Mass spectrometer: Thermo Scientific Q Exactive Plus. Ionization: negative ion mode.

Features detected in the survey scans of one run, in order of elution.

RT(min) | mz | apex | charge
12.87 | 494.2565 | 9.4e4 | -
12.88 | 553.1437 | 8.1e5 | -
12.88 | 913.5341 | 5.1e5 | 1
12.88 | 592.1544 | 3.4e5 | 1
12.88 | 361.2389 | 2.1e5 | -
12.88 | 570.1336 | 2.1e5 | -
12.88 | 577.3647 | 1.9e5 | 1
12.88 | 437.3501 | 1.5e5 | -
12.88 | 379.2105 | 1.4e5 | -
12.88 | 875.2555 | 1.4e5 | -
12.88 | 805.4622 | 1.3e5 | -
12.88 | 356.2632 | 1.2e5 | -
12.88 | 442.3176 | 1.0e5 | -
12.90 | 495.3334 | 1.1e6 | 1
12.90 | 438.2627 | 3.5e5 | -
12.90 | 723.3816 | 2.4e5 | -
12.90 | 307.1920 | 1.6e5 | -
12.91 | 449.3277 | 1.0e6 | 1
12.91 | 467.3381 | 1.9e5 | 1
12.91 | 517.3158 | 1.3e5 | -
12.91 | 507.1018 | 1.1e5 | 1
12.91 | 534.3442 | 1.0e5 | -
12.92 | 514.3182 | 3.8e5 | 1
12.92 | 609.1336 | 2.2e5 | 1
12.92 | 325.2178 | 1.8e5 | -
12.93 | 505.1151 | 3.0e5 | -
12.93 | 563.1204 | 1.9e5 | -
12.93 | 401.1825 | 1.4e5 | -
12.93 | 539.3413 | 1.1e5 | 1
12.94 | 635.1267 | 3.1e5 | 1
12.94 | 84.9908 | 2.6e5 | -
12.94 | 258.9163 | 1.4e5 | -
12.94 | 325.2027 | 1.4e5 | -
12.94 | 192.9292 | 1.3e5 | -
12.94 | 253.1816 | 1.1e5 | -
12.94 | 495.2973 | 1.1e5 | -
12.94 | 326.9037 | 1.0e5 | -
12.94 | 151.9967 | 9.7e4 | -
12.95 | 592.1546 | 6.5e5 | 1
12.95 | 570.1340 | 4.1e5 | -
